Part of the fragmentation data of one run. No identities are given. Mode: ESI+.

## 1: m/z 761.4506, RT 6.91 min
102.094, int 8 / 109.067, int 5 / 137.104, int 3 / 184.049, int 12 / 189.069, int 4 / 194.980, int 3 / 212.963, int 5 / 325.221, int 15 / 495.266, int 6 / 533.239, int 3
535.431, int 100 / 536.436, int 24 / 537.440, int 7 / 551.251, int 6 / 551.328, int 7 / 552.254, int 3 / 552.333, int 3 / 607.394, int 4 / 661.476, int 3 / 663.460, int 3
664.466, int 5 / 761.455, int 13

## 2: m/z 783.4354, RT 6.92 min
118.091, int 14 / 122.066, int 93 / 123.064, int 11 / 124.056, int 100 / 184.052, int 26 / 194.979, int 10 / 349.217, int 7 / 439.201, int 9 / 495.260, int 60 / 496.263, int 22
551.327, int 96 / 552.331, int 26 / 555.223, int 30 / 557.400, int 7 / 559.433, int 72 / 560.436, int 18 / 607.391, int 71 / 608.391, int 29 / 663.450, int 48 / 664.463, int 18
781.422, int 17 / 783.431, int 76

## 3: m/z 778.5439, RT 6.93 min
86.058, int 3 / 117.067, int 4 / 118.093, int 3 / 121.071, int 4 / 124.970, int 6 / 184.051, int 100 / 185.053, int 5 / 186.048, int 3 / 244.928, int 4 / 285.222, int 3
329.142, int 3 / 439.196, int 4 / 495.261, int 4 / 496.267, int 4 / 551.333, int 11 / 552.332, int 6 / 553.203, int 5 / 555.222, int 4 / 607.392, int 10 / 608.433, int 3
663.454, int 3 / 778.546, int 4

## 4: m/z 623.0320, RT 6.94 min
245.918, int 4 / 287.933, int 6 / 289.927, int 6 / 331.944, int 11 / 351.948, int 12 / 353.946, int 5 / 354.930, int 4 / 373.956, int 6 / 393.961, int 26 / 395.957, int 5
413.970, int 15 / 415.962, int 12 / 455.982, int 20 / 456.979, int 4 / 457.978, int 7 / 475.988, int 25 / 477.983, int 36 / 478.988, int 5 / 540.004, int 93 / 541.008, int 12
558.016, int 34 / 623.033, int 100

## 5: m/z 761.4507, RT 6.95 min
102.093, int 5 / 152.053, int 2 / 184.049, int 8 / 189.066, int 3 / 285.230, int 3 / 307.215, int 2 / 325.222, int 22 / 326.231, int 3 / 495.268, int 10 / 496.260, int 4
515.222, int 2 / 535.432, int 100 / 536.436, int 35 / 537.437, int 5 / 551.249, int 9 / 551.327, int 10 / 552.242, int 5 / 552.323, int 2 / 607.393, int 7 / 663.455, int 5
664.460, int 3 / 761.447, int 12

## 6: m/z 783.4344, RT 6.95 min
122.066, int 67 / 124.056, int 76 / 125.062, int 8 / 184.049, int 29 / 311.246, int 7 / 439.196, int 11 / 495.263, int 48 / 496.263, int 9 / 551.328, int 56 / 552.333, int 14
555.222, int 31 / 556.224, int 13 / 557.414, int 8 / 559.427, int 33 / 560.432, int 17 / 607.393, int 78 / 608.399, int 14 / 609.399, int 7 / 663.453, int 33 / 664.470, int 15
781.414, int 9 / 783.432, int 100

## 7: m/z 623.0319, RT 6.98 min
247.918, int 4 / 269.922, int 5 / 287.935, int 5 / 289.931, int 9 / 290.912, int 4 / 331.942, int 10 / 351.949, int 9 / 373.954, int 5 / 391.968, int 4 / 393.963, int 24
413.970, int 13 / 415.965, int 14 / 455.980, int 21 / 457.977, int 6 / 475.988, int 23 / 477.984, int 35 / 478.985, int 7 / 540.003, int 96 / 541.006, int 14 / 558.013, int 38
559.018, int 5 / 623.032, int 100

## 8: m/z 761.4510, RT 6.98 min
102.093, int 7 / 105.037, int 4 / 124.058, int 4 / 148.993, int 3 / 184.052, int 11 / 285.228, int 6 / 307.214, int 4 / 325.223, int 19 / 495.267, int 7 / 533.232, int 3
535.430, int 100 / 536.433, int 43 / 537.432, int 7 / 551.248, int 15 / 551.328, int 6 / 552.252, int 3 / 607.385, int 4 / 608.390, int 3 / 663.465, int 4 / 664.446, int 3
716.628, int 3 / 761.456, int 12

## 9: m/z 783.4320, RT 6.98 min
118.091, int 10 / 122.066, int 65 / 123.066, int 9 / 124.056, int 81 / 125.060, int 9 / 184.051, int 24 / 439.196, int 7 / 495.263, int 55 / 496.266, int 10 / 497.281, int 6
551.326, int 61 / 552.329, int 18 / 555.221, int 25 / 557.419, int 9 / 559.437, int 25 / 560.437, int 13 / 607.391, int 58 / 608.393, int 18 / 663.452, int 37 / 664.454, int 6
781.412, int 10 / 783.436, int 100

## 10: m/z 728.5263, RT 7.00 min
184.050, int 100 / 184.170, int 2 / 185.053, int 4 / 194.982, int 3 / 496.257, int 3 / 553.347, int 2 / 685.440, int 36 / 686.446, int 14 / 687.437, int 7 / 726.465, int 2
728.536, int 6

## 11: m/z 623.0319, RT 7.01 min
269.921, int 6 / 274.918, int 5 / 287.935, int 5 / 289.929, int 8 / 290.913, int 5 / 309.940, int 4 / 331.942, int 11 / 351.948, int 8 / 353.945, int 7 / 393.961, int 17
395.961, int 4 / 413.967, int 15 / 415.964, int 18 / 455.981, int 18 / 457.977, int 6 / 475.987, int 24 / 477.983, int 39 / 540.003, int 97 / 541.007, int 14 / 558.015, int 38
559.014, int 5 / 623.031, int 100

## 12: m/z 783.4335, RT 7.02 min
122.066, int 69 / 123.067, int 8 / 124.056, int 91 / 184.049, int 19 / 270.973, int 5 / 439.198, int 12 / 495.262, int 43 / 496.262, int 12 / 551.326, int 64 / 552.334, int 13
555.223, int 32 / 556.220, int 11 / 557.211, int 5 / 557.429, int 4 / 559.427, int 25 / 560.436, int 10 / 607.392, int 46 / 608.392, int 16 / 663.455, int 26 / 664.462, int 12
781.416, int 9 / 783.436, int 100

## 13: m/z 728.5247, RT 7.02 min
124.969, int 8 / 157.097, int 3 / 162.949, int 3 / 184.050, int 100 / 185.054, int 4 / 309.124, int 3 / 495.263, int 4 / 497.265, int 7 / 498.274, int 3 / 552.326, int 6
553.336, int 4 / 554.331, int 4 / 609.397, int 4 / 685.433, int 48 / 686.443, int 23 / 687.446, int 8 / 728.521, int 5

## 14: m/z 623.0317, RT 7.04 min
269.920, int 5 / 287.934, int 5 / 289.928, int 7 / 290.916, int 5 / 291.926, int 5 / 331.942, int 10 / 351.953, int 6 / 353.942, int 5 / 391.968, int 4 / 393.963, int 25
411.971, int 4 / 413.968, int 16 / 415.964, int 13 / 455.982, int 21 / 457.980, int 8 / 475.988, int 29 / 477.985, int 33 / 540.003, int 100 / 541.006, int 14 / 558.017, int 34
559.015, int 6 / 623.031, int 100

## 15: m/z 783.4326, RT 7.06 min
118.090, int 6 / 122.064, int 33 / 123.066, int 4 / 124.056, int 80 / 125.060, int 9 / 184.051, int 30 / 439.199, int 9 / 495.261, int 59 / 496.262, int 8 / 551.326, int 64
552.331, int 22 / 555.220, int 39 / 556.219, int 11 / 559.428, int 32 / 560.437, int 7 / 595.469, int 4 / 607.392, int 61 / 608.394, int 12 / 663.454, int 23 / 664.455, int 16
781.422, int 10 / 783.437, int 100

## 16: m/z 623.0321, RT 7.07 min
287.933, int 4 / 289.929, int 5 / 291.924, int 4 / 329.944, int 4 / 331.944, int 10 / 333.935, int 5 / 351.950, int 10 / 353.948, int 5 / 393.964, int 23 / 413.970, int 15
415.966, int 10 / 455.981, int 15 / 457.978, int 4 / 475.989, int 22 / 477.983, int 38 / 478.987, int 5 / 494.000, int 4 / 540.003, int 87 / 541.007, int 9 / 558.015, int 31
559.021, int 6 / 623.032, int 100

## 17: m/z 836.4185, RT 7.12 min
285.227, int 100 / 286.229, int 22 / 314.950, int 12 / 339.133, int 12 / 372.982, int 32 / 374.981, int 23 / 376.978, int 15 / 392.993, int 17 / 394.989, int 14 / 525.159, int 17
566.172, int 12 / 567.173, int 26 / 569.175, int 14 / 583.189, int 51 / 584.195, int 16 / 585.187, int 61 / 603.202, int 18 / 605.197, int 13 / 610.472, int 12 / 611.463, int 22
833.445, int 16 / 834.451, int 17

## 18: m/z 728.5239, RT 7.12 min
124.969, int 4 / 164.014, int 3 / 179.084, int 2 / 184.050, int 100 / 185.054, int 7 / 497.278, int 3 / 498.275, int 3 / 553.331, int 8 / 554.323, int 3 / 609.399, int 4
610.403, int 3 / 685.436, int 41 / 686.438, int 20 / 687.442, int 2 / 703.428, int 3

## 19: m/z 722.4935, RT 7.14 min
363.162, int 1 / 383.134, int 2 / 439.198, int 22 / 440.202, int 5 / 495.263, int 100 / 496.264, int 36 / 497.265, int 6 / 521.451, int 1 / 549.482, int 6 / 550.492, int 2
551.327, int 96 / 552.329, int 39 / 553.334, int 5 / 607.389, int 71 / 608.397, int 36 / 609.397, int 7 / 663.455, int 35 / 664.458, int 17 / 665.462, int 5 / 666.470, int 1
685.434, int 10 / 686.441, int 2

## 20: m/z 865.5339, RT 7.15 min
124.058, int 10 / 165.086, int 6 / 207.103, int 13 / 533.256, int 38 / 534.256, int 26 / 535.268, int 8 / 561.268, int 7 / 591.267, int 8 / 592.264, int 63 / 593.276, int 100
594.281, int 43 / 865.529, int 89

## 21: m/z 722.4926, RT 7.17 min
124.056, int 2 / 383.134, int 3 / 384.136, int 2 / 439.196, int 20 / 440.203, int 3 / 495.261, int 100 / 496.266, int 31 / 497.266, int 3 / 548.467, int 2 / 549.488, int 3
550.490, int 2 / 551.327, int 96 / 552.332, int 30 / 553.333, int 10 / 607.390, int 77 / 608.396, int 29 / 609.395, int 6 / 663.456, int 35 / 664.462, int 20 / 665.454, int 2
685.439, int 5 / 686.443, int 2

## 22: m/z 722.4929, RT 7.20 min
184.049, int 2 / 383.131, int 5 / 439.195, int 18 / 440.200, int 6 / 441.204, int 2 / 495.263, int 100 / 496.265, int 35 / 497.266, int 5 / 547.463, int 2 / 549.485, int 5
550.502, int 2 / 551.325, int 100 / 552.329, int 31 / 553.333, int 9 / 607.391, int 75 / 608.394, int 38 / 609.398, int 9 / 663.455, int 42 / 664.459, int 18 / 665.468, int 4
685.436, int 6 / 686.452, int 3

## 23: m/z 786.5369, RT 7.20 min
122.065, int 42 / 123.068, int 10 / 124.056, int 100 / 125.060, int 10 / 194.980, int 17 / 439.201, int 12 / 495.261, int 79 / 496.264, int 31 / 551.325, int 75 / 552.331, int 36
555.220, int 28 / 556.218, int 12 / 559.431, int 12 / 561.451, int 31 / 562.452, int 10 / 607.390, int 74 / 608.396, int 31 / 609.399, int 9 / 663.454, int 55 / 664.456, int 20
783.434, int 52 / 784.436, int 31

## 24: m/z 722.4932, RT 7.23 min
184.053, int 2 / 307.099, int 1 / 383.129, int 2 / 439.197, int 19 / 440.201, int 5 / 495.261, int 100 / 496.264, int 26 / 497.270, int 4 / 547.476, int 2 / 549.488, int 6
550.501, int 2 / 551.326, int 99 / 552.330, int 35 / 553.334, int 7 / 554.329, int 2 / 607.391, int 88 / 608.393, int 41 / 609.402, int 6 / 663.455, int 41 / 664.457, int 17
665.460, int 6 / 685.441, int 5

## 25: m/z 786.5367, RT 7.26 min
122.065, int 26 / 124.056, int 100 / 194.981, int 20 / 325.224, int 6 / 351.240, int 7 / 439.199, int 10 / 495.262, int 55 / 496.265, int 19 / 551.244, int 5 / 551.327, int 62
552.329, int 23 / 553.325, int 6 / 555.213, int 15 / 556.221, int 8 / 561.446, int 57 / 562.448, int 15 / 607.391, int 47 / 608.393, int 29 / 663.454, int 30 / 664.458, int 13
783.435, int 33 / 784.439, int 26

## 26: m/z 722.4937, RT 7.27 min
123.051, int 1 / 309.111, int 1 / 383.130, int 3 / 439.198, int 17 / 440.203, int 5 / 495.262, int 93 / 496.264, int 29 / 497.269, int 5 / 547.469, int 2 / 549.483, int 3
550.505, int 1 / 551.328, int 100 / 552.328, int 31 / 553.333, int 7 / 607.391, int 77 / 608.396, int 33 / 609.395, int 5 / 663.456, int 41 / 664.459, int 22 / 665.458, int 4
685.435, int 5 / 686.447, int 2

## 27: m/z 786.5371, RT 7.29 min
122.066, int 48 / 124.056, int 100 / 194.983, int 13 / 325.224, int 6 / 351.238, int 5 / 439.197, int 10 / 495.263, int 66 / 496.265, int 19 / 551.327, int 73 / 552.330, int 24
553.337, int 6 / 555.220, int 16 / 559.434, int 6 / 561.449, int 55 / 562.453, int 25 / 607.389, int 66 / 608.395, int 33 / 609.391, int 7 / 663.457, int 47 / 664.459, int 15
783.435, int 34 / 784.440, int 20

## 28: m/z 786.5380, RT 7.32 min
122.065, int 37 / 124.056, int 100 / 125.059, int 8 / 194.982, int 7 / 285.231, int 5 / 325.224, int 6 / 351.242, int 7 / 439.200, int 10 / 495.263, int 61 / 496.267, int 14
551.325, int 53 / 552.334, int 23 / 555.217, int 11 / 561.447, int 73 / 562.450, int 15 / 563.457, int 7 / 607.391, int 54 / 608.395, int 28 / 663.456, int 32 / 664.461, int 16
783.433, int 40 / 784.440, int 31

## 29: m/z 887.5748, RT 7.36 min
473.222, int 2 / 515.243, int 2 / 531.245, int 2 / 533.257, int 4 / 575.271, int 6 / 591.255, int 3 / 592.260, int 5 / 593.274, int 5 / 595.285, int 2 / 608.261, int 2
609.262, int 3 / 610.262, int 2 / 611.262, int 2 / 611.305, int 2 / 827.553, int 5 / 828.549, int 2 / 887.573, int 100

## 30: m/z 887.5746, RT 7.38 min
99.044, int 1 / 459.211, int 2 / 515.249, int 1 / 516.239, int 1 / 519.235, int 2 / 533.247, int 3 / 575.271, int 2 / 576.258, int 1 / 591.267, int 2 / 592.266, int 4
593.275, int 5 / 607.252, int 2 / 609.269, int 3 / 610.275, int 3 / 811.555, int 1 / 827.547, int 5 / 828.534, int 1 / 828.572, int 2 / 855.538, int 1 / 856.547, int 1
869.570, int 1 / 887.573, int 100

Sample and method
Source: Pseudo-nitzschia multistriata
Mass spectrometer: impact HD
This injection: material: cells (endometabolome)
Study: Pseudo-nitzschia multistriata
Tags: Pseudo-nitzschia, Natural Products, Endometabolome, Exometabolome
